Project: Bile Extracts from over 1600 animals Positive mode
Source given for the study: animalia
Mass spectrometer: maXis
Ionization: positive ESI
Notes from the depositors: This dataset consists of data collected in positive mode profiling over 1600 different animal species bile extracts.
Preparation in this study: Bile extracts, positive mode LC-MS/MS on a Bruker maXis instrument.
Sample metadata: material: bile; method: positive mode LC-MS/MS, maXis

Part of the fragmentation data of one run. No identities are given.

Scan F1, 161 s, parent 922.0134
922.0205 | 842
644.0175 | 32
319.0658 | 20
303.0635 | 37
302.0685 | 57
301.0707 | 1000
226.0270 | 30

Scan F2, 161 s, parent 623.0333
623.0324 | 952
559.0253 | 43
558.0146 | 388
541.0094 | 114
540.0071 | 1000
478.9780 | 64
477.9874 | 430
475.9959 | 271
457.9799 | 53
455.9864 | 209
415.9734 | 170
413.9734 | 173
411.9840 | 38
395.9668 | 40
393.9690 | 232
373.9665 | 44
353.9584 | 47
352.9467 | 42
351.9584 | 114
331.9553 | 140
311.9452 | 40
309.9544 | 43
290.9257 | 56
289.9434 | 80
287.9454 | 51
269.9383 | 45
247.9352 | 39
125.9922 | 40

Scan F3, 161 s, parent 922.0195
922.0188 | 985
919.4326 | 26
790.0138 | 35
677.9677 | 30
622.0329 | 35
608.5099 | 26
458.7924 | 26
303.0568 | 59
302.0759 | 180
302.0436 | 66
301.1429 | 54
301.0714 | 1000
301.0007 | 68
299.1275 | 27
282.1286 | 28
245.0896 | 27
226.0251 | 49

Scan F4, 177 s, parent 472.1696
454.2105 | 41
413.0812 | 40
359.1889 | 38
321.1316 | 40
297.1265 | 37
256.1284 | 38
253.1579 | 43
221.1396 | 46
184.0747 | 1000
168.9632 | 113
161.0968 | 38
124.9931 | 55
118.0873 | 39
110.0728 | 40
104.1113 | 191

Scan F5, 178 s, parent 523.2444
523.2460 | 392
505.2255 | 51
486.2596 | 34
399.1947 | 30
398.2326 | 161
381.2282 | 32
356.2623 | 47
356.2183 | 39
355.2466 | 446
354.2414 | 1000
354.1379 | 57
353.2245 | 67
352.2204 | 85
344.9911 | 31
336.2351 | 73
336.1948 | 41
299.1489 | 35
296.1890 | 29
288.9826 | 29
259.1492 | 36
258.1581 | 68
246.1510 | 54
240.1389 | 38
225.1584 | 33
184.0737 | 106
141.0582 | 31
109.1009 | 34
104.1103 | 31

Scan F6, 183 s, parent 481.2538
466.2142 | 84
464.2171 | 30
339.2632 | 44
283.1337 | 29
240.0073 | 27
217.0884 | 27
209.0536 | 27
207.1018 | 28
201.1673 | 58
186.9857 | 32
184.0739 | 1000
163.1078 | 27
158.0255 | 32
152.1134 | 37
133.1103 | 28
124.9994 | 28
121.1050 | 39
104.1094 | 177

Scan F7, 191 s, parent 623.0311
623.0314 | 832
559.0222 | 45
558.0182 | 311
541.0062 | 108
540.0058 | 1000
478.9900 | 45
477.9887 | 415
475.9925 | 229
457.9808 | 65
455.9860 | 170
415.9712 | 140
413.9785 | 138
395.9626 | 62
393.9703 | 223
373.9580 | 40
353.9563 | 61
352.9464 | 31
351.9585 | 103
349.9641 | 43
333.9493 | 54
331.9521 | 149
329.9557 | 31
291.9411 | 61
290.9318 | 38
289.9449 | 90
287.9466 | 50
247.9335 | 33
125.9933 | 41

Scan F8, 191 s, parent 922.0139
922.0150 | 1000
789.9994 | 55
677.9615 | 50
602.6759 | 35
485.5552 | 29
427.1789 | 29
301.1466 | 31
299.1180 | 30
105.1121 | 39

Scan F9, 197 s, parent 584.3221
582.2153 | 84
582.1835 | 73
566.2971 | 125
566.2440 | 58
558.0158 | 105
548.2914 | 78
413.1797 | 53
409.1576 | 49
407.1863 | 50
406.9452 | 59
389.2211 | 56
383.2169 | 59
347.0739 | 52
344.0974 | 57
294.1252 | 57
258.1150 | 147
224.0623 | 61
215.1172 | 51
200.9855 | 54
187.1224 | 49
184.0750 | 1000
184.0345 | 112
178.0119 | 50
172.1091 | 52
168.0257 | 54
147.9986 | 91
109.0553 | 54
104.1108 | 129

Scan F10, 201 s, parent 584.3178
584.3169 | 47
582.2604 | 32
568.3092 | 44
567.3253 | 51
567.2655 | 43
567.2105 | 50
566.3021 | 43
566.2031 | 35
558.0122 | 53
532.3089 | 55
463.2576 | 43
441.7537 | 37
423.1992 | 33
327.1153 | 40
319.0649 | 36
287.0810 | 37
257.1496 | 34
241.1526 | 32
225.9541 | 39
223.0933 | 33
218.1075 | 35
218.0023 | 34
185.0768 | 63
184.0734 | 1000
181.0945 | 32
125.0023 | 60
104.1098 | 225
104.0882 | 40

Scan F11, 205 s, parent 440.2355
422.2044 | 63
358.2469 | 55
307.1582 | 50
299.0828 | 56
273.1048 | 51
257.1654 | 63
239.1729 | 93
216.1337 | 51
185.0764 | 86
184.0741 | 1000
184.0237 | 89
180.1416 | 68
180.0605 | 57
167.0834 | 61
161.0661 | 51
138.0402 | 51
137.1247 | 57
132.0677 | 50
124.9969 | 107
104.1102 | 154

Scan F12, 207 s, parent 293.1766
267.2102 | 50
258.1074 | 115
245.1422 | 72
236.1499 | 69
229.1583 | 66
202.1066 | 93
186.0741 | 70
185.0743 | 88
184.0736 | 1000
149.0255 | 63
137.0453 | 95
125.0038 | 93
124.9809 | 58
108.0816 | 58
107.0884 | 53
105.0287 | 50
104.1097 | 129
104.0912 | 51

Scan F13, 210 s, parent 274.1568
272.1931 | 62
272.1602 | 51
262.2097 | 73
220.1700 | 60
214.1037 | 51
213.1838 | 68
207.0195 | 55
196.1536 | 50
195.1497 | 115
195.0129 | 57
192.1347 | 65
188.9587 | 63
185.0781 | 72
184.0743 | 1000
179.1286 | 87
167.1553 | 65
153.1342 | 63
146.0985 | 54
137.0861 | 73
126.1032 | 49
125.0033 | 256
121.0442 | 49
106.0929 | 59
104.1105 | 170

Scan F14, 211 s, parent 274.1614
263.2079 | 24
262.2185 | 119
256.0864 | 31
240.1037 | 37
220.1718 | 52
220.1373 | 26
208.1653 | 22
195.1472 | 43
193.1402 | 35
192.1320 | 26
190.9751 | 24
185.0841 | 59
185.0699 | 46
184.0744 | 1000
179.1295 | 102
176.1122 | 24
152.1525 | 25
150.0744 | 20
143.0896 | 22
125.0030 | 135
124.9845 | 48
124.9617 | 23
105.1185 | 27
104.1095 | 241
99.0580 | 21

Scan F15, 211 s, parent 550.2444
534.2703 | 75
516.2298 | 48
489.2220 | 141
488.2418 | 144
477.2538 | 53
473.1420 | 46
460.2528 | 72
428.2517 | 48
427.2469 | 56
426.2665 | 57
426.2222 | 71
425.2301 | 189
409.2455 | 72
365.2516 | 77
364.2444 | 214
335.2382 | 82
335.1480 | 50
315.2072 | 57
309.2207 | 70
308.2202 | 65
290.2054 | 97
253.1580 | 58
227.1403 | 76
185.0771 | 72
184.0732 | 1000
148.0065 | 151
125.0012 | 46
104.1087 | 115

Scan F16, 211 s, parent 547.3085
547.3106 | 44
511.2567 | 35
510.2249 | 32
489.2448 | 120
489.1963 | 53
488.2421 | 383
470.2337 | 32
425.2162 | 65
365.2510 | 78
364.2539 | 250
335.2398 | 40
334.2350 | 34
333.2135 | 55
331.2031 | 35
308.2195 | 107
291.2129 | 55
290.2050 | 160
208.0600 | 77
185.0791 | 66
185.0491 | 52
184.0738 | 1000
175.1091 | 31
153.0488 | 37
133.1045 | 32
126.0208 | 47
125.0014 | 49
104.1109 | 76
104.0654 | 48

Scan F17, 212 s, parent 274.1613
272.1897 | 38
263.2170 | 37
262.2167 | 115
262.1968 | 95
232.9555 | 35
232.1414 | 38
222.1170 | 33
220.1711 | 163
208.1839 | 26
202.1626 | 38
192.1433 | 47
190.9812 | 27
185.0756 | 107
184.0745 | 1000
184.0335 | 47
184.0141 | 38
180.1345 | 48
179.1332 | 126
178.1261 | 53
170.1118 | 43
166.0690 | 37
150.1377 | 86
145.0585 | 27
136.0771 | 38
125.0011 | 160
122.0593 | 50
105.1073 | 47
104.1091 | 296

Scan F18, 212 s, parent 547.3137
494.2527 | 49
489.2482 | 110
488.2299 | 312
488.1731 | 62
478.2661 | 59
460.2530 | 146
367.2463 | 39
365.2566 | 95
365.2249 | 65
364.2512 | 253
349.2119 | 44
335.2368 | 137
323.2102 | 45
309.2261 | 52
308.2223 | 100
308.1907 | 59
291.2281 | 39
290.2071 | 165
245.1561 | 39
225.1171 | 86
223.1451 | 42
197.1188 | 38
184.0745 | 1000
175.1123 | 45
148.0123 | 47
126.0232 | 91
125.0038 | 53
104.1102 | 125

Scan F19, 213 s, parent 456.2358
456.2349 | 135
438.2308 | 56
398.1589 | 27
349.0014 | 27
339.2167 | 26
287.0197 | 33
273.1623 | 58
269.1066 | 31
230.1184 | 31
213.0170 | 28
202.0538 | 39
185.0760 | 94
185.0499 | 32
184.0726 | 1000
184.0341 | 108
135.1230 | 49
125.0083 | 72
109.1058 | 27
105.1141 | 49
104.1096 | 182
100.1085 | 26

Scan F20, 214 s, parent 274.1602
263.2192 | 49
262.2151 | 228
221.1688 | 37
220.1713 | 179
206.1521 | 25
192.1401 | 75
185.0797 | 67
184.0737 | 1000
179.1316 | 83
178.1219 | 36
166.0591 | 21
150.0911 | 27
136.0751 | 58
125.0023 | 196
123.0697 | 39
122.0591 | 67
105.1141 | 43
104.1100 | 487

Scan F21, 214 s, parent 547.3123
547.3049 | 52
490.2473 | 52
489.2404 | 130
488.2393 | 505
488.1695 | 80
478.2646 | 34
460.2518 | 151
444.1965 | 33
365.2569 | 78
364.2474 | 452
364.1861 | 49
335.2346 | 175
333.2256 | 44
317.2227 | 37
309.2253 | 44
308.2200 | 138
291.2138 | 46
291.1779 | 31
290.2097 | 214
227.1455 | 62
208.0704 | 59
199.0318 | 29
185.0774 | 64
184.0743 | 1000
126.0250 | 46
124.9996 | 73
104.1093 | 216
104.0922 | 58

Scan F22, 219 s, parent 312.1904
293.2154 | 59
265.1783 | 52
259.1171 | 49
258.1053 | 63
252.1824 | 56
240.0968 | 51
231.1665 | 49
186.1031 | 52
185.0761 | 105
184.0754 | 1000
183.9991 | 54
173.9852 | 47
155.0135 | 47
153.0283 | 63
149.0249 | 61
124.9854 | 70
124.0796 | 48
105.1079 | 63
104.1099 | 360
95.0870 | 72

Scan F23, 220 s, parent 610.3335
610.3273 | 42
608.3107 | 42
595.3118 | 32
594.3173 | 29
592.1752 | 33
591.0559 | 26
588.2534 | 26
587.2350 | 108
586.2401 | 104
586.1983 | 83
569.3513 | 42
569.2092 | 34
568.2163 | 92
549.1636 | 24
548.2370 | 35
532.8204 | 24
494.2607 | 27
464.2952 | 32
408.2497 | 24
300.2134 | 29
269.1804 | 26
200.1421 | 26
185.0773 | 78
184.0755 | 1000
130.0935 | 26
125.9796 | 24
123.1131 | 26
104.1078 | 138

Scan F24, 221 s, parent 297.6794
296.1516 | 54
295.1846 | 85
294.2351 | 52
276.2234 | 210
258.1060 | 81
247.2365 | 54
226.1193 | 53
224.1691 | 80
223.0092 | 59
206.1942 | 76
199.0996 | 47
194.1530 | 120
193.1273 | 54
185.0647 | 64
184.1241 | 47
184.0734 | 1000
152.0458 | 55
149.1056 | 65
148.1169 | 59
141.1193 | 47
140.1458 | 96
140.1263 | 64
139.1182 | 51
135.1107 | 62
133.1007 | 79
125.0020 | 122
121.1073 | 55
104.1107 | 174

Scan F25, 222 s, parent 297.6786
294.2376 | 83
290.2240 | 49
280.1892 | 48
277.2047 | 59
276.2310 | 113
258.1159 | 62
247.1099 | 41
231.2031 | 44
226.1180 | 44
220.1410 | 66
206.1866 | 73
194.1514 | 41
186.0781 | 57
185.0694 | 40
184.0726 | 1000
183.1514 | 44
180.1756 | 40
147.0813 | 58
143.0915 | 40
140.1426 | 79
137.1038 | 62
135.1219 | 41
131.0043 | 43
125.0034 | 169
123.1206 | 89
104.1100 | 237
104.0819 | 49
98.9874 | 49

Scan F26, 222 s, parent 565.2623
565.2611 | 60
550.2984 | 82
550.2575 | 64
550.1922 | 62
532.2907 | 73
443.2353 | 58
425.2312 | 127
421.2659 | 53
407.2177 | 111
390.2379 | 107
389.2242 | 518
373.2446 | 58
369.2220 | 59
354.2176 | 52
353.2239 | 193
272.2057 | 131
271.2064 | 86
255.2071 | 88
254.2063 | 592
253.1947 | 394
186.0973 | 56
185.0810 | 82
184.0747 | 1000
161.1042 | 60
159.1164 | 56
151.1142 | 52
124.9977 | 75
104.1107 | 182

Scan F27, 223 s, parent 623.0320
623.0322 | 864
564.3011 | 38
558.0168 | 371
541.0126 | 127
540.0051 | 1000
478.9936 | 50
477.9891 | 433
475.9927 | 232
457.9876 | 62
455.9881 | 203
415.9720 | 155
413.9778 | 155
395.9626 | 46
393.9694 | 249
373.9687 | 47
353.9516 | 59
352.9431 | 38
351.9626 | 103
333.9489 | 58
331.9554 | 105
329.9611 | 43
291.9390 | 48
289.9443 | 69
287.9454 | 55
269.9387 | 42
245.9384 | 42
204.9770 | 42
184.0706 | 44

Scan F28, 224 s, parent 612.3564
610.3248 | 44
610.2074 | 36
595.3248 | 50
594.3506 | 47
592.3048 | 32
569.3638 | 42
569.3204 | 34
568.2220 | 67
551.2285 | 38
511.0996 | 31
460.2347 | 47
412.2068 | 31
335.1271 | 30
305.1891 | 31
280.2824 | 29
263.1392 | 42
258.1172 | 105
240.1010 | 38
227.1158 | 34
185.0827 | 32
184.0750 | 1000
184.0142 | 45
183.1558 | 38
147.9962 | 34
140.1264 | 37
133.1051 | 36
104.1086 | 268
104.0894 | 86

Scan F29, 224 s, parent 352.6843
319.1414 | 66
310.1161 | 59
299.0495 | 56
289.1833 | 62
277.2028 | 60
260.1538 | 58
207.1150 | 66
202.1178 | 75
195.1420 | 58
187.1386 | 68
185.1008 | 70
184.0756 | 1000
183.0241 | 69
182.1626 | 58
179.1226 | 60
179.0980 | 60
176.1174 | 64
165.0237 | 55
148.0089 | 129
139.1183 | 66
138.0723 | 57
137.1017 | 73
137.0475 | 946
128.0639 | 81
126.0233 | 65
107.0851 | 57
105.0744 | 78
104.1124 | 206

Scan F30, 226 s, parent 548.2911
534.2446 | 96
532.2913 | 107
532.2449 | 92
531.2925 | 241
477.2367 | 132
476.2446 | 127
460.2517 | 133
425.2887 | 306
425.2462 | 159
424.2812 | 1000
424.1921 | 119
407.2628 | 200
406.2708 | 511
388.2579 | 192
388.2373 | 178
351.2144 | 267
349.2119 | 99
335.2343 | 141
334.2217 | 130
323.2399 | 142
225.1652 | 193
208.0649 | 137
196.0324 | 94
185.0811 | 96
184.0753 | 458
159.1235 | 99
126.0257 | 323
104.1129 | 241

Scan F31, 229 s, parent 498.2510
462.2427 | 92
444.2136 | 104
373.2315 | 157
356.2262 | 213
355.2295 | 260
338.2201 | 152
337.2194 | 504
335.2283 | 102
320.2092 | 110
320.1802 | 76
319.2046 | 404
301.2040 | 86
295.2083 | 96
281.1976 | 76
245.1602 | 71
228.1468 | 75
227.1532 | 110
213.1236 | 178
211.1498 | 126
210.1370 | 207
209.1318 | 1000
208.0670 | 185
199.1457 | 150
197.1307 | 82
184.0734 | 238
171.1205 | 73
126.0225 | 184
107.0908 | 98

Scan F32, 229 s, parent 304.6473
287.1157 | 599
273.0054 | 91
269.1087 | 283
259.2021 | 69
259.1183 | 118
258.0447 | 126
257.1047 | 63
251.0958 | 77
247.0911 | 160
246.9891 | 87
242.0035 | 71
240.0995 | 565
240.0241 | 75
228.9875 | 103
228.9696 | 68
218.0538 | 65
217.9725 | 69
216.9810 | 347
215.0967 | 65
198.9576 | 92
190.9648 | 117
185.0736 | 107
184.0716 | 1000
181.0275 | 129
180.9590 | 90
149.0125 | 137
125.0013 | 246
104.1104 | 465

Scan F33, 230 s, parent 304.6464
288.1237 | 59
287.1134 | 160
285.1026 | 50
275.1138 | 42
270.1005 | 44
269.1052 | 88
261.0952 | 45
258.0392 | 127
247.0844 | 180
245.1035 | 42
241.0949 | 51
240.1029 | 264
240.0320 | 42
229.0734 | 47
228.9816 | 92
216.9775 | 172
215.0975 | 124
211.0662 | 62
199.9903 | 44
198.9703 | 100
197.0847 | 52
190.9563 | 42
184.0739 | 1000
181.0258 | 47
154.9425 | 42
124.9986 | 62
109.1001 | 54
104.1097 | 287

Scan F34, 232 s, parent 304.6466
287.1194 | 168
269.1018 | 72
269.0748 | 123
261.1037 | 72
259.1287 | 90
258.0353 | 97
254.9980 | 79
250.1152 | 79
247.0781 | 206
246.9954 | 73
245.0732 | 69
240.1051 | 265
233.0992 | 63
233.0716 | 79
229.0594 | 69
220.9712 | 77
218.0042 | 67
216.9778 | 270
215.0931 | 110
199.9865 | 78
198.9528 | 89
184.0749 | 1000
181.0300 | 82
172.9547 | 145
149.0044 | 61
145.0273 | 92
125.1027 | 88
104.1068 | 226

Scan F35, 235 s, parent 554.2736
552.2628 | 74
537.2758 | 58
537.2101 | 58
536.2576 | 114
534.2482 | 104
520.2614 | 65
519.2401 | 65
518.2571 | 266
516.2314 | 113
501.2555 | 58
500.2490 | 277
482.2371 | 166
430.2591 | 91
429.2637 | 307
427.2455 | 94
411.2516 | 396
409.2388 | 134
394.2370 | 73
393.2347 | 346
393.1699 | 70
392.2310 | 101
391.2108 | 111
375.2472 | 84
335.2242 | 69
225.0405 | 63
184.0750 | 884
148.0060 | 1000
104.1092 | 65

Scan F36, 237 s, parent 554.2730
552.2165 | 125
551.2267 | 53
536.2617 | 73
535.3132 | 71
535.2417 | 54
534.3284 | 68
534.2823 | 66
534.2380 | 68
518.2403 | 103
518.2078 | 55
516.2388 | 72
500.2472 | 80
498.2215 | 74
482.2306 | 60
430.2613 | 70
427.2523 | 98
411.2588 | 66
409.2094 | 73
394.2502 | 53
393.2431 | 99
223.0642 | 56
188.0657 | 49
185.0779 | 118
184.0742 | 1000
171.1164 | 66
148.0008 | 332
123.0841 | 52
104.1083 | 194

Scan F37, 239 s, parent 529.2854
497.2684 | 57
496.2745 | 147
479.2619 | 89
478.2562 | 432
461.2539 | 92
460.2492 | 475
378.1552 | 50
353.2484 | 295
352.1566 | 65
351.2338 | 66
336.2377 | 135
335.2366 | 1000
333.2207 | 75
317.2209 | 206
293.1953 | 56
279.1753 | 48
253.1605 | 167
241.1596 | 69
235.1462 | 93
227.1424 | 294
225.1680 | 82
211.1471 | 70
209.1336 | 113
208.0647 | 198
199.1491 | 104
197.1319 | 83
184.0727 | 80
126.0244 | 196

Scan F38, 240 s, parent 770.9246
516.2833 | 44
515.2858 | 144
514.2822 | 482
499.2762 | 23
498.2732 | 96
497.2755 | 302
496.2708 | 1000
480.2615 | 47
479.2637 | 167
478.2612 | 565
478.1523 | 23
462.2477 | 21
461.2543 | 85
460.2496 | 277
378.1727 | 25
371.2560 | 33
354.2456 | 23
353.2472 | 98
336.2396 | 58
335.2359 | 196
317.2273 | 24

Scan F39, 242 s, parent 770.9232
558.2429 | 43
516.2947 | 75
515.2803 | 123
514.2819 | 502
514.1709 | 34
498.2735 | 77
497.2738 | 250
496.2729 | 1000
480.2559 | 83
479.2639 | 185
478.2563 | 482
478.1619 | 44
464.2599 | 35
463.2802 | 47
462.2674 | 180
461.2531 | 103
460.2446 | 202
460.1342 | 34
371.2550 | 63
353.2383 | 158
352.1535 | 32
337.2318 | 38
335.2352 | 214
317.2293 | 60
317.1505 | 33
271.1768 | 33
184.0583 | 43
126.0232 | 46

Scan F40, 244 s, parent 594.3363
576.3354 | 94
576.2720 | 42
572.2554 | 171
571.2400 | 119
570.2403 | 439
559.3242 | 44
555.2885 | 37
555.2382 | 91
554.2460 | 242
553.2233 | 52
552.2324 | 318
537.2360 | 47
534.2357 | 102
533.2438 | 205
532.2187 | 34
519.2364 | 42
518.2255 | 40
516.1931 | 57
476.2529 | 40
462.2669 | 41
410.2734 | 45
409.2502 | 136
239.1849 | 46
185.0762 | 125
184.0752 | 1000
126.0303 | 37
125.0024 | 43
104.1104 | 112

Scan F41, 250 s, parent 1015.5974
516.2974 | 73
499.2897 | 61
498.2877 | 198
482.2787 | 38
481.2804 | 115
480.2760 | 361
478.2578 | 31
465.2790 | 36
464.2752 | 153
463.2688 | 304
462.2655 | 1000
338.2529 | 35
337.2505 | 154
319.2416 | 25

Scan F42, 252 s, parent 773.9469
517.3010 | 31
516.2966 | 98
500.2875 | 24
499.2905 | 81
498.2864 | 259
482.2776 | 37
481.2796 | 127
480.2762 | 421
464.2668 | 88
463.2699 | 295
462.2654 | 1000
338.2536 | 40
337.2514 | 156
319.2415 | 28

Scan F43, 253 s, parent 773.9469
517.2995 | 31
516.2972 | 98
500.2893 | 27
499.2907 | 91
498.2871 | 270
482.2764 | 40
481.2803 | 135
480.2757 | 449
464.2673 | 95
463.2695 | 301
462.2655 | 1000
338.2552 | 36
337.2514 | 159
319.2422 | 33

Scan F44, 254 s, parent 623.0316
623.0312 | 1000
559.0164 | 39
558.0153 | 323
541.0086 | 117
540.0065 | 980
478.9884 | 38
477.9884 | 398
475.9922 | 213
457.9819 | 67
455.9873 | 202
415.9718 | 131
413.9778 | 135
395.9645 | 41
393.9716 | 205
373.9616 | 48
353.9588 | 45
351.9597 | 88
333.9480 | 49
331.9536 | 128
329.9585 | 37
290.9276 | 48
289.9421 | 69
269.9387 | 54

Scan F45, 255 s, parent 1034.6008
1032.5992 | 37
1031.5935 | 58
517.3019 | 38
516.2975 | 117
500.2895 | 33
499.2897 | 104
498.2867 | 309
482.2775 | 49
481.2800 | 153
480.2755 | 467
465.2661 | 20
464.2673 | 97
463.2693 | 318
462.2657 | 1000
338.2550 | 35
337.2517 | 126

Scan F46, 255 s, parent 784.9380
540.2820 | 85
539.2831 | 300
538.2791 | 1000
522.2692 | 23
521.2718 | 69
520.2722 | 242
517.2985 | 26
516.3021 | 65
503.2675 | 36
502.2585 | 86
500.2935 | 21
499.2946 | 59
498.2864 | 214
484.2419 | 36
482.2798 | 37
481.2784 | 96
480.2756 | 354
464.2678 | 79
463.2688 | 245
462.2659 | 892
414.2639 | 23
413.2607 | 89
395.2565 | 36
338.2513 | 34
337.2509 | 170
319.2411 | 23
227.1441 | 23

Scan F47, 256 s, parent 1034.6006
1032.5981 | 32
1031.5948 | 55
517.2992 | 39
516.2973 | 114
500.2873 | 32
499.2901 | 101
498.2865 | 315
482.2778 | 47
481.2798 | 151
480.2764 | 497
465.2678 | 21
464.2671 | 94
463.2693 | 329
462.2661 | 1000
338.2544 | 34
337.2512 | 129
319.2415 | 21

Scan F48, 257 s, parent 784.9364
540.2851 | 95
539.2845 | 292
538.2791 | 1000
538.1149 | 21
521.2758 | 54
520.2737 | 203
517.3010 | 28
516.3016 | 81
503.2641 | 38
502.2603 | 97
499.2946 | 52
498.2884 | 173
484.2513 | 37
482.2700 | 27
481.2829 | 109
480.2749 | 323
464.2687 | 99
463.2681 | 265
462.2655 | 804
414.2734 | 20
413.2695 | 74
395.2551 | 43
338.2533 | 39
337.2511 | 132
319.2435 | 25
227.1480 | 23
208.0659 | 22

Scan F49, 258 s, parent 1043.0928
1034.5837 | 33
1033.5999 | 118
1032.5995 | 290
1031.5938 | 397
1013.5807 | 26
540.2759 | 119
539.2825 | 297
538.2806 | 1000
538.1226 | 28
533.3269 | 40
521.2827 | 26
520.2819 | 61
518.3070 | 74
517.3019 | 103
516.2988 | 470
502.2670 | 22
501.2848 | 22
500.2842 | 53
499.2898 | 214
498.2884 | 723
482.2852 | 42
482.2585 | 44
481.2837 | 183
480.2773 | 717
464.2784 | 64
463.2703 | 208
462.2669 | 616
337.2518 | 39

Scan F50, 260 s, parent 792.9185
560.2637 | 165
555.2454 | 52
554.2531 | 135
540.2741 | 72
539.2745 | 189
538.2784 | 657
538.1894 | 52
536.2479 | 54
521.2761 | 60
520.2520 | 165
518.2142 | 68
516.3073 | 97
516.2776 | 57
501.2191 | 109
500.2184 | 197
498.2916 | 188
481.2849 | 160
480.2769 | 477
480.2054 | 93
464.2640 | 193
463.2674 | 431
462.2653 | 1000
462.1650 | 63
413.2663 | 116
338.2542 | 109
337.2563 | 179
227.1385 | 52
184.0765 | 118

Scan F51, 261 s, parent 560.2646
560.2591 | 1000
558.2457 | 125
557.2349 | 22
555.2474 | 25
555.2198 | 20
554.2498 | 58
554.2217 | 59
540.2358 | 23
525.2162 | 27
524.2471 | 42
522.2179 | 21
516.1801 | 40
506.2351 | 29
503.1944 | 20
471.1978 | 22
462.2813 | 29
431.2473 | 22
338.2602 | 24
337.2601 | 50
337.2378 | 38
319.2384 | 41
241.1652 | 20
232.0686 | 21
185.0874 | 23
184.0771 | 135
143.0827 | 36
126.0218 | 54
104.1110 | 31
